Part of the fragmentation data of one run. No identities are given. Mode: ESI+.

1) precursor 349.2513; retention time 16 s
**> 60 %** 169.988
**25–60 %** 214.012 203.056 114.894
**5–25 %** 307.265 185.962 149.997 203.934 170.042 164.029 169.097 152.037 201.934 172.055 260.078 171.983 245.962 229.983 289.939 134.023 202.180 223.005 281.994 281.024 158.960 240.009 223.029 227.963

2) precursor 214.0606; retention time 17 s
**> 60 %** 214.060
**≤ 5 %** 164.022 151.091 152.973 204.055 197.029 157.089 197.096 209.095 124.072 149.131 153.065 173.040 188.042 198.116 198.026

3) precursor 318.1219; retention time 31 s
**> 60 %** 137.046
**25–60 %** 182.082 316.138 136.080 132.103
**5–25 %** 183.086 120.080 188.073 130.048 169.090 165.052 189.093 217.130 187.105 307.682 132.078 89.107 116.073 191.014 236.130 243.142 142.110
**≤ 5 %** 147.080 148.064 166.091 143.036 143.102 299.073

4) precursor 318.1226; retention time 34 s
**> 60 %** 137.047 182.083
**25–60 %** 316.139 165.054
**5–25 %** 188.070 136.077 132.102 86.097 147.114 119.049 190.120 316.188 201.128 189.124 188.095 188.050 300.165 299.171 166.088 229.124 148.066 196.084 147.030 298.141 246.153 231.090 140.007 186.123

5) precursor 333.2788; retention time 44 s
**> 60 %** 166.087 333.279 120.081
**25–60 %** 331.263
**5–25 %** 121.085 185.136 86.098 244.125 253.119 167.088 299.156 331.207 153.072 147.065 216.127 304.067 184.101 229.126 255.140 287.243 297.071 259.008 316.204 121.064 130.089 133.059 201.123 291.068

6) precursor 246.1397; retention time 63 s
**> 60 %** 130.051 166.088 84.046 147.119 229.117 118.085 200.138 228.137
**25–60 %** 105.068 149.133 212.113 230.104 112.042 213.043 131.064 149.072 214.120 79.056 128.075 184.107 118.982 88.971 139.995 140.073 230.050 98.023 221.878 130.097

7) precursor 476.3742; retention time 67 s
**> 60 %** 166.089
**25–60 %** 120.081
**5–25 %** 167.091
**≤ 5 %** 121.085 149.061

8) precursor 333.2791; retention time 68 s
**> 60 %** 166.088 120.082
**25–60 %** 333.278 331.264
**5–25 %** 167.089 121.088 217.087
**≤ 5 %** 243.134 314.308 201.123 131.048 149.063 157.134 159.120 281.154 229.123 233.127 331.160 147.075 187.131 168.093 203.175 311.311 86.095 150.066 246.148 308.183 291.074

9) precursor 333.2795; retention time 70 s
**> 60 %** 166.088 120.082
**25–60 %** 333.279 331.264
**5–25 %** 167.092 121.087 132.105
**≤ 5 %** 180.138 147.071 217.081 149.057 205.115 173.133 317.171 197.126 288.088 331.201 186.135 245.240 282.897 175.087 97.064 200.126 250.022 226.058 260.771 271.228 167.069

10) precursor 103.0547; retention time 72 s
**> 60 %** 103.054
**5–25 %** 84.961

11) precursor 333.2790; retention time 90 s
**> 60 %** 333.281
**25–60 %** 331.264 147.080 148.064
**5–25 %** 331.142 129.067 185.124 293.035 203.140 331.096 203.067 148.084 235.120 319.073 186.116 189.115 195.148 120.082 229.127 331.777 315.181 180.979 130.105 288.157 84.083 164.107 213.166 215.920

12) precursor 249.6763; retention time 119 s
**> 60 %** 86.097 199.182
**25–60 %** 175.122
**5–25 %** 227.176 87.099 232.064 239.123 185.072 233.087 84.080 202.136 155.072 230.163 120.081 187.115 225.170 200.180 197.125 217.136 236.092
**≤ 5 %** 90.059 179.062 136.051 149.066 231.086 135.084 194.126 202.101

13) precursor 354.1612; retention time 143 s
**> 60 %** 352.176 120.081 120.011 86.098
**25–60 %** 99.081 209.097 173.128 201.128 219.141 346.185 319.118 136.078 352.143 237.151 116.072 340.188 81.070 337.137 354.165 339.206 244.169 84.080 335.128 173.097 237.125 129.101 194.128 197.133

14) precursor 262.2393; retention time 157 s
**> 60 %** 262.240
**5–25 %** 116.069 120.082 81.069 102.038
**≤ 5 %** 86.095 135.119 85.101 109.103 141.127 158.121 128.076 132.106 187.116 141.992 201.119 216.129 174.076 175.129 111.085 97.104 95.048 105.054 244.033 84.078 218.139 147.047 176.106

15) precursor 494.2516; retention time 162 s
**> 60 %** 494.254
**5–25 %** 178.090 491.252 86.098 214.112 492.282 440.219 491.287 345.186 116.072 325.153 379.191 129.106 213.123 196.098 247.145 492.242 297.164 346.208 110.071 120.084 326.165 277.155 202.128 263.141 215.141 491.746 150.090

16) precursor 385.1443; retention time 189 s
**> 60 %** 303.172 180.104
**5–25 %** 304.175 124.077 181.107
**≤ 5 %** 383.218 138.093 120.082 86.096 273.121 383.178 213.126 349.204 351.214

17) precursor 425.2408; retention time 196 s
**> 60 %** 303.172 180.104
**5–25 %** 196.137 310.179 425.237 304.174 168.139 408.220 124.076 181.107 120.081 169.141
**≤ 5 %** 423.259 196.063 116.072 423.175 138.093 423.219 305.176 291.197 121.105 197.135 212.107 311.182 303.126 162.095 371.161 346.260

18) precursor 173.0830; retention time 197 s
**> 60 %** 87.044
**25–60 %** 155.075
**5–25 %** 81.072 88.044 158.068 139.069 149.012 150.017 143.994
**≤ 5 %** 139.020

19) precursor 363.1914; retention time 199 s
**> 60 %** 116.072 136.078
**25–60 %** 343.139 279.137 248.132 120.081 185.072 221.132 100.076
**5–25 %** 361.140 165.093 139.075 246.121 297.146 263.153 131.050 317.146 171.114 345.195 298.118 361.245 318.141 336.197 361.206 144.085 330.686 347.187 86.100

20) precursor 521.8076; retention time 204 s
**> 60 %** 521.810 436.757 363.221 120.082
**25–60 %** 318.182 171.115 363.722 143.118 437.256 428.264
**5–25 %** 329.198 157.099 185.096 466.259 298.180 437.752 319.187 502.284 116.073 364.221 173.133 519.268 520.295 201.126 213.125 405.209 172.119 240.155

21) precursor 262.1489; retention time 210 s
**> 60 %** 262.149
**5–25 %** 120.012 141.131 123.117 187.070 81.069 171.087 86.095 216.148 155.092 220.156 250.121 163.143 244.143 252.146 242.100 199.078
**≤ 5 %** 221.096 196.043 238.132 251.122 156.075 85.062 105.073 131.052 214.941 228.069 249.092

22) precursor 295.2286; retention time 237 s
**> 60 %** 277.220
**25–60 %** 278.224 151.110 179.148 161.136
**5–25 %** 173.137 279.164 84.082 125.096 241.133 233.218 295.230 85.063 99.083 251.163 252.139 132.083 293.217 149.081 139.050 241.193 166.087 109.066 205.100 256.263 232.185 259.210 121.104

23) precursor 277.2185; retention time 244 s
**> 60 %** 277.219
**5–25 %** 135.118 163.115 149.026 221.161 93.071 143.090 120.083 93.924 159.121 223.175 194.770 182.166 203.138 239.111 84.082 275.141 138.126 204.779 259.213 121.097 256.179 263.206 98.103 221.049 150.100 186.094 258.195

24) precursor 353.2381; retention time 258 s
**> 60 %** 351.219 333.214 317.217 335.225
**25–60 %** 211.147 306.134 255.142 157.107 173.134 185.134 171.119 289.238 333.171 334.208 201.125 273.186 189.168 192.081 95.085 149.135 235.172 129.074 351.103 242.199 337.211 169.103 285.309 297.194

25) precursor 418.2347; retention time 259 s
**> 60 %** 187.110
**25–60 %** 116.074 303.170 232.136 204.138 416.191 117.070 418.232 107.087 207.144 402.263 319.227 211.131 145.107
**5–25 %** 159.124 416.312 273.183 399.232 416.339 347.222 301.148 363.248 309.176 304.145 399.192 353.262 415.801 185.105

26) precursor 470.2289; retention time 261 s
**> 60 %** 345.147
**25–60 %** 470.233 346.148
**5–25 %** 454.225 196.133 467.254 467.279 410.263 468.263 168.141 295.196
**≤ 5 %** 455.224 166.054 322.184 453.290 436.215 451.265 337.737 355.196 284.142 300.131 101.066 291.198 314.212 468.301 135.083 386.239 136.042

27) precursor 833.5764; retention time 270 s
**> 60 %** 371.260 353.250 389.270
**25–60 %** 407.280 354.255 372.263
**5–25 %** 335.240 355.265 373.276 390.274 295.225 391.281 833.572 277.218 408.281 425.285 405.265 387.255 311.209 423.284 197.137 211.149 374.277 369.243 424.284 252.186
**≤ 5 %** 330.261 271.170

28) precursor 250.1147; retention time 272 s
**> 60 %** 250.116 182.051
**5–25 %** 203.145 134.050 183.054 212.111 232.147
**≤ 5 %** 152.058 194.053 231.137 123.114 228.150 234.124 143.046 81.069 216.774 81.035 207.058 246.136 97.107 165.020 209.105 201.149 214.118 227.792 142.005 167.032 107.088

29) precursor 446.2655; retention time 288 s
**> 60 %** 446.264
**5–25 %** 349.210 444.247 145.101 170.106 428.284 279.177 363.274 371.258 426.269 353.256 427.285 444.318 409.227 107.087 253.174 245.233 171.113 256.208 347.257 354.262 253.206 408.206 398.237 372.277 432.311 125.056 175.111

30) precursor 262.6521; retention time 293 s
**> 60 %** 233.132
**25–60 %** 251.145 215.124 224.127 242.141
**5–25 %** 254.147 167.074 245.150 223.109 241.127 206.119 240.125 145.101 200.078 220.126 260.916 150.057 152.161 174.991 215.102 187.086 189.162 197.105 207.106 225.165 131.082 184.128 216.969

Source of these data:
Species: Mus musculus
Instrument: maXis
This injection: health: NASH, HCC, CD8KO; genotype: Cd8a knockout; strain: C57Bl/6; time: 11 months; material: feces; method: reverse phase C18, ESI positive, maXis Impact HD; antibiotics: none; treatment: high-fat diet; extract: ethanol-water (9:1)
Dataset: Steatohepatitis progresses to cancer via immunosuppression of HCC directed CD8+ T cells
